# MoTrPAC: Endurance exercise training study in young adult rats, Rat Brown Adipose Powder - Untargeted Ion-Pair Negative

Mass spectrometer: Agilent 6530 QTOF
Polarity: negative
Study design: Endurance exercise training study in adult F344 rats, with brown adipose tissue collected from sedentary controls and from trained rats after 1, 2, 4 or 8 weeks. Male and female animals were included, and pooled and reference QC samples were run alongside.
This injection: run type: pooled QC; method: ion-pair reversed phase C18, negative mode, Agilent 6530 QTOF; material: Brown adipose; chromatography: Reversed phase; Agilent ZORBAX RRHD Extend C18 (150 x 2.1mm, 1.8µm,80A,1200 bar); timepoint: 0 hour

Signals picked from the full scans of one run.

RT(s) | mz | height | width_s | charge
971 | 732.455 | 2.8e3 | 6 | 1
971 | 685.519 | 2.5e3 | 5 | -
971 | 460.186 | 2.1e3 | 9 | -
971 | 568.317 | 2.0e3 | 62 | -
972 | 451.204 | 9.0e3 | 7 | 1
972 | 413.268 | 7.6e3 | 5 | 1
972 | 752.468 | 3.6e3 | 5 | 1
972 | 530.232 | 3.5e3 | 6 | -
972 | 717.504 | 3.2e3 | 4 | -
972 | 939.741 | 2.7e3 | 5 | 1
973 | 889.724 | 8.9e3 | 5 | 1
973 | 611.544 | 4.5e3 | 8 | 1
973 | 533.207 | 3.7e3 | 7 | 1
973 | 749.491 | 2.8e3 | 5 | 1
973 | 527.259 | 2.7e3 | 6 | -
973 | 424.190 | 2.3e3 | 7 | -
973 | 536.182 | 2.1e3 | 6 | -
973 | 971.727 | 2.1e3 | 5 | 1
976 | 736.056 | 2.2e3 | 67 | -
977 | 549.293 | 6.3e3 | 5 | 1
977 | 804.224 | 3.7e3 | 5 | 1
977 | 889.202 | 2.8e3 | 6 | -
978 | 578.351 | 5.9e3 | 6 | 1
978 | 634.270 | 3.9e3 | 6 | 1
978 | 719.247 | 3.8e3 | 7 | 1
978 | 974.182 | 2.3e3 | 6 | -
980 | 373.296 | 3.4e3 | 4 | -
980 | 351.252 | 2.1e3 | 7 | -
981 | 316.921 | 5.4e3 | 83 | -
981 | 141.017 | 3.5e3 | 14 | -
981 | 439.329 | 3.4e3 | 6 | -
981 | 569.358 | 2.8e3 | 9 | -
981 | 418.300 | 2.3e3 | 5 | -
982 | 1166.697 | 8.6e3 | 74 | -
983 | 492.320 | 3.5e3 | 12 | -
983 | 665.095 | 2.0e3 | 57 | -
984 | 391.292 | 3.0e3 | 7 | -
984 | 708.328 | 2.8e3 | 6 | 1
985 | 445.368 | 6.0e3 | 6 | 1
985 | 604.366 | 5.1e3 | 6 | 1
985 | 130.945 | 4.4e3 | 44 | -
985 | 443.248 | 3.7e3 | 7 | 1
985 | 444.316 | 3.4e3 | 6 | -
986 | 389.268 | 6.3e3 | 6 | 1
986 | 596.394 | 4.9e3 | 8 | 1
986 | 467.288 | 3.5e3 | 9 | 1
986 | 854.301 | 2.1e3 | 7 | 1
986 | 939.277 | 1.9e3 | 6 | -
987 | 392.242 | 6.7e3 | 6 | 1
987 | 386.328 | 3.4e3 | 6 | 1
987 | 684.345 | 3.1e3 | 6 | 1
988 | 906.012 | 2.2e3 | 35 | -
989 | 867.537 | 3.8e3 | 11 | -
989 | 852.543 | 3.3e3 | 25 | 1
989 | 649.367 | 1.9e3 | 7 | -
990 | 357.281 | 3.1e3 | 8 | 1
991 | 351.252 | 3.1e3 | 5 | -
991 | 1122.996 | 3.0e3 | 47 | -
991 | 750.071 | 2.1e3 | 35 | 1
992 | 354.226 | 3.1e3 | 7 | -
992 | 417.324 | 2.2e3 | 6 | -
993 | 494.328 | 2.5e3 | 8 | -
994 | 382.130 | 2.2e3 | 12 | -
995 | 493.329 | 3.0e3 | 7 | -
995 | 772.513 | 2.0e3 | 29 | 1
995 | 716.459 | 1.9e3 | 10 | 1
996 | 748.485 | 3.3e3 | 10 | 1
996 | 62.988 | 2.2e3 | 48 | -
997 | 459.335 | 3.3e3 | 7 | -
997 | 571.372 | 3.1e3 | 9 | 1
999 | 572.312 | 3.3e3 | 9 | 1
1000 | 868.064 | 2.8e3 | 78 | -
1003 | 544.281 | 4.5e3 | 55 | -
1006 | 545.282 | 2.4e3 | 16 | -
1007 | 848.541 | 2.8e3 | 8 | -
1009 | 333.280 | 6.5e3 | 7 | 1
1009 | 848.567 | 2.1e3 | 9 | -
1010 | 636.337 | 8.1e3 | 6 | 1
1010 | 806.293 | 5.4e3 | 6 | 1
1010 | 721.315 | 4.9e3 | 6 | 1
1010 | 891.270 | 3.2e3 | 6 | 1
1010 | 976.247 | 2.7e3 | 7 | 1
1010 | 1061.224 | 2.3e3 | 6 | 1
1013 | 369.300 | 2.4e3 | 11 | -
1014 | 484.278 | 2.9e3 | 11 | -
1015 | 640.371 | 9.0e3 | 7 | 1
1015 | 577.376 | 5.2e3 | 8 | 1
1015 | 613.384 | 4.9e3 | 8 | -
1015 | 877.556 | 2.3e3 | 53 | 1
1015 | 662.353 | 2.2e3 | 7 | 1
1016 | 792.522 | 2.0e3 | 11 | -
1017 | 610.409 | 2.0e3 | 9 | -
1021 | 626.548 | 2.1e3 | 41 | -
1022 | 359.296 | 4.1e3 | 6 | -
1022 | 532.249 | 2.9e3 | 7 | -
1023 | 985.831 | 9.0e3 | 8 | 1
1023 | 447.271 | 8.1e3 | 7 | 1
1023 | 463.289 | 7.0e3 | 7 | 1
1023 | 671.521 | 6.0e3 | 5 | 1
1023 | 453.220 | 4.6e3 | 9 | -
